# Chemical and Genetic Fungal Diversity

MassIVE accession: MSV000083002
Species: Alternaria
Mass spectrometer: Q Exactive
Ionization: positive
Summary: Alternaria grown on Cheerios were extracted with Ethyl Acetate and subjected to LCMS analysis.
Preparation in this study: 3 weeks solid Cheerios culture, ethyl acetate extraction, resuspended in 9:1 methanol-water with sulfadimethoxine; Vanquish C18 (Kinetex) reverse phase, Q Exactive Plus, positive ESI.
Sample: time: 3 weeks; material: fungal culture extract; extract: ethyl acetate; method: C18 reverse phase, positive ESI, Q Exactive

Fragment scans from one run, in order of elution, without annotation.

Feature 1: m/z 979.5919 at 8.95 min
moz = [979.5922, 699.3527, 537.3019, 700.3560, 365.1040, 538.3053, 817.5399, 306.2782, 421.1302, 347.0936, 203.0520, 259.0780, 818.5441]
I = [1000, 493, 411, 90, 62, 60, 58, 37, 32, 29, 23, 22, 15]

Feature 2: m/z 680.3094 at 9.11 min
moz = [465.1308, 609.2599, 680.3051, 412.1559, 637.2914, 438.1435, 610.2632, 421.1409, 364.0710, 466.1326, 440.1883, 201.1634, 270.0417, 448.1267, 447.1180, 288.0520, 483.2055, 442.2019, 336.0755, 147.1166, 178.0858, 453.1835]
I = [1000, 839, 368, 337, 257, 233, 164, 140, 128, 109, 105, 95, 83, 82, 82, 82, 82, 81, 80, 78, 77, 74]

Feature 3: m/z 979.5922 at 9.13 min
moz = [979.5922, 699.3530, 537.3021, 700.3561, 817.5401, 538.3055, 306.2782, 347.0936, 339.2883, 818.5436, 95.0853, 81.0697, 337.2726, 575.5010, 685.3723, 601.5172]
I = [1000, 417, 320, 78, 52, 44, 38, 23, 23, 13, 13, 11, 11, 10, 10, 9]

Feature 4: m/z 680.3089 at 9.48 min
moz = [465.1307, 609.2599, 680.3041, 412.1558, 637.2912, 438.1431, 610.2638, 663.3672, 393.3140, 421.1403, 466.1331, 440.1877, 364.0703, 288.0523, 268.1815, 336.0757, 485.2216, 442.2037, 483.2047, 147.1188, 447.1183, 243.0648]
I = [1000, 972, 460, 360, 287, 213, 186, 170, 149, 134, 133, 119, 112, 97, 94, 92, 92, 92, 89, 89, 88, 87]

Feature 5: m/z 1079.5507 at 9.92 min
moz = [609.2595, 680.3092, 465.1305, 412.1560, 637.2917, 681.3124, 610.2625, 438.1420, 882.4432, 483.2047, 484.2137, 440.1883, 448.1276, 466.1342, 708.3026, 662.2949, 364.0714, 453.1845, 838.4191, 421.1407, 442.2011, 184.0729]
I = [1000, 963, 620, 313, 283, 212, 183, 142, 112, 99, 98, 96, 95, 93, 86, 81, 81, 75, 75, 74, 72, 69]

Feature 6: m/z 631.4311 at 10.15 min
moz = [631.4280, 491.3848, 163.0387, 105.0717, 303.2286, 351.1922, 147.1189, 492.3882, 277.2156, 95.0872, 81.0714, 119.0875, 109.1030, 613.4823, 189.1634, 133.1032, 107.0874, 93.0716, 337.2737, 304.2319, 161.1346, 67.0557]
I = [1000, 324, 147, 94, 91, 74, 61, 57, 25, 22, 19, 18, 18, 16, 15, 14, 13, 12, 12, 9, 9, 8]

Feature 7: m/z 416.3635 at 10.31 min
moz = [151.0750, 416.3638, 191.1063, 150.0673, 152.0823, 164.0829, 177.0907, 192.1097, 122.0724, 205.1220, 200.0914]
I = [1000, 726, 304, 281, 119, 49, 43, 30, 22, 22, 21]

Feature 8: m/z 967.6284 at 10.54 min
moz = [967.6245, 685.3734, 523.3229, 405.1355, 686.3746, 805.5748, 347.0936, 683.3582, 85.0295, 97.0296, 95.0866, 91.0400, 339.2886, 81.0709, 127.0387, 524.3243, 365.1043, 109.1025, 73.0293, 687.3794, 340.2916, 671.4820]
I = [1000, 356, 105, 74, 65, 43, 41, 31, 28, 26, 21, 21, 21, 20, 15, 14, 14, 13, 13, 13, 12, 12]

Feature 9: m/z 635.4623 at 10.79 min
moz = [635.4621, 495.4159, 163.0361, 496.4188]
I = [1000, 379, 98, 63]

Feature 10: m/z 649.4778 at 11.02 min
moz = [649.4782, 495.4163, 177.0519, 496.4200, 603.4874, 218.0779]
I = [1000, 304, 130, 58, 13, 7]

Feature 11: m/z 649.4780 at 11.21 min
moz = [649.4780, 495.4167, 496.2684, 495.2649, 552.3311, 439.2015, 608.3933, 551.3273, 177.0517, 440.2055, 383.1403, 607.3892, 384.1414, 327.0779, 57.0701, 496.4200, 497.2706, 328.0803, 460.3405, 218.0783, 559.9352, 393.2181]
I = [1000, 269, 221, 193, 132, 124, 106, 106, 105, 102, 96, 69, 58, 41, 38, 38, 17, 16, 9, 9, 9, 8]

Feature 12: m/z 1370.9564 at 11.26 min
moz = [495.2647, 663.4515, 551.3273, 607.3895, 439.2020, 664.4548, 496.2680, 608.3928, 552.3308, 383.1394, 440.2055, 708.5082, 665.4583, 497.2714, 327.0770, 384.1427, 609.3951, 553.3347, 709.5126]
I = [1000, 778, 538, 472, 459, 346, 315, 197, 187, 140, 134, 102, 66, 41, 34, 34, 34, 26, 21]

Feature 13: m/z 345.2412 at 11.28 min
moz = [123.0438, 95.0489, 109.1010, 155.0699, 345.2440, 295.2051, 191.1790, 327.2306, 189.1633, 135.1167, 121.1009, 313.2159, 125.0593, 95.0852, 147.1167, 81.0697, 107.0854, 185.1319, 187.1483, 67.0542, 149.1321, 119.0854]
I = [1000, 966, 959, 741, 583, 511, 465, 429, 382, 316, 287, 283, 281, 267, 211, 206, 199, 184, 162, 138, 137, 137]

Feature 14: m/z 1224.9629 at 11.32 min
moz = [306.2783, 495.2646, 324.2886, 439.2019, 607.3893, 551.3272, 663.4513, 383.1395, 282.2784, 307.2833, 496.2681, 552.3306, 608.3924, 327.0763, 440.2056, 562.5168, 664.4553, 300.2887, 325.2918]
I = [1000, 566, 356, 329, 256, 255, 195, 149, 89, 86, 77, 42, 41, 39, 38, 37, 36, 35, 29]

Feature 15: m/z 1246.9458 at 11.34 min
moz = [584.4995, 685.4322, 585.5027, 686.4359]
I = [1000, 227, 183, 45]

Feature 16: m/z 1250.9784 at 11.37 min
moz = [306.2783, 495.2646, 439.2020, 324.2887, 551.3273, 607.3893, 308.2939, 663.4513, 383.1394, 496.2679, 326.3044, 307.2840, 327.0773, 552.3306, 608.3930, 440.2055, 664.4550, 588.5339, 325.2920]
I = [1000, 651, 382, 310, 270, 253, 243, 193, 177, 92, 90, 71, 49, 47, 45, 44, 38, 34, 28]

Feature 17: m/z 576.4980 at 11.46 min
moz = [95.0854, 81.0697, 576.5042, 67.0542, 57.0700, 109.1010, 71.0855, 83.0854, 85.1010, 123.1166, 69.0699, 93.0699, 97.1010, 263.2367, 121.1007, 55.0544, 137.1321, 107.0852, 135.1165, 279.2317, 149.1323, 239.2367]
I = [1000, 946, 822, 658, 623, 528, 460, 347, 336, 332, 326, 231, 216, 191, 171, 155, 155, 153, 150, 123, 120, 109]

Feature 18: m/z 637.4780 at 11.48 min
moz = [637.4780, 497.4322, 163.0364, 498.4363, 280.2611, 262.2524, 618.5790, 81.0700, 367.9917]
I = [1000, 383, 108, 74, 12, 10, 10, 8, 8]

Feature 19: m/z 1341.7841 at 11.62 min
moz = [912.4912, 484.2131, 412.1560, 913.4948, 501.2159, 841.4415, 894.4813, 502.2228, 842.4435, 895.4831, 525.2403, 869.4741, 430.1667, 485.2188, 823.4313, 483.2062, 870.4749, 769.3826, 697.3105, 410.1394, 413.1606, 465.1303]
I = [1000, 945, 699, 682, 655, 649, 648, 581, 398, 391, 346, 318, 308, 291, 258, 207, 202, 200, 187, 183, 172, 172]

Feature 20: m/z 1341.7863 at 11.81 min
moz = [912.4911, 484.2133, 841.4408, 412.1562, 501.2160, 894.4805, 502.2236, 525.2399, 430.1662, 869.4718, 823.4323, 913.4948, 697.3109, 769.3848, 483.2065, 440.1871, 410.1397, 609.2967, 842.4419, 895.4845, 485.2191, 412.2807]
I = [1000, 775, 604, 591, 575, 552, 522, 367, 310, 295, 252, 243, 219, 193, 174, 162, 144, 144, 140, 137, 135, 127]

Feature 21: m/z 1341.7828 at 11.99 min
moz = [912.4913, 484.2131, 841.4406, 894.4803, 501.2163, 412.1560, 502.2235, 430.1663, 525.2396, 913.4940, 869.4729, 823.4309, 697.3112, 483.2061, 769.3833, 842.4450, 895.4829, 485.2195, 609.2964, 410.1400, 465.1312, 596.2527]
I = [1000, 628, 590, 506, 502, 452, 396, 270, 250, 240, 225, 186, 169, 165, 152, 122, 112, 105, 104, 100, 100, 99]

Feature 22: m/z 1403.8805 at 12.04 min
moz = [1403.8800, 845.4090, 1123.6346, 843.3939, 509.1460, 567.1873, 347.0935, 1124.6356, 519.2913, 521.3065, 846.4114, 844.3978, 799.5287, 527.1564, 365.1041, 683.3577, 1079.7671, 681.3432, 525.1418, 97.0268, 1122.6249, 405.1354]
I = [1000, 225, 199, 120, 72, 68, 59, 50, 48, 45, 33, 31, 27, 20, 19, 17, 17, 16, 15, 13, 9, 9]

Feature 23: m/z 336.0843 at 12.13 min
moz = [229.9590, 313.0686, 336.0846, 290.8757, 272.8651, 238.9955, 295.0578, 232.8699, 295.8809, 289.8788, 313.8914, 271.8686, 233.9904, 211.0008, 206.8909, 312.8945, 257.0060, 187.9849, 294.8845, 280.0219, 231.8735, 255.8857]
I = [1000, 551, 532, 351, 331, 330, 310, 264, 204, 192, 175, 157, 141, 106, 105, 103, 101, 95, 94, 89, 82, 74]

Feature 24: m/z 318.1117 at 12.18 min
moz = [272.0800, 295.0959, 290.0905, 254.0690, 318.1120, 277.0865, 273.0841, 313.1065, 236.0577, 60.0446, 229.0743, 296.0993, 253.0371, 211.0626, 272.9023, 272.8548, 291.0930]
I = [1000, 400, 302, 113, 107, 79, 56, 52, 40, 40, 39, 29, 27, 24, 22, 22, 21]

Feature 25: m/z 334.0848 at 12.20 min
moz = [293.0576, 288.0523, 270.0417, 334.0840, 311.0683, 287.0555, 294.0605, 158.9735, 257.0804, 252.0299, 292.0607, 289.0558, 271.0454, 310.0718, 176.9843, 269.0448, 288.8773, 270.8681, 84.9598, 230.8736]
I = [1000, 699, 603, 475, 258, 98, 93, 86, 78, 62, 49, 47, 44, 44, 44, 41, 32, 24, 22, 21]

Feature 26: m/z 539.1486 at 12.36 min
moz = [475.1063, 498.1219, 457.0948, 493.1158, 419.1171, 329.1768, 476.1073, 309.1502, 347.1859, 226.8929, 539.1461, 516.1342, 327.1617, 264.8722, 499.1226, 336.8006, 254.8880, 474.1118, 113.0595, 417.1018]
I = [1000, 292, 261, 217, 177, 126, 95, 76, 61, 59, 53, 51, 49, 45, 44, 44, 41, 40, 32, 21]

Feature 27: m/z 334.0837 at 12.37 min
moz = [293.0574, 288.0521, 270.0416, 311.0680, 334.0840, 294.0604, 158.9735, 252.0302, 289.0551, 271.0439, 176.9840, 312.0711]
I = [1000, 631, 592, 255, 186, 90, 87, 66, 44, 41, 35, 23]
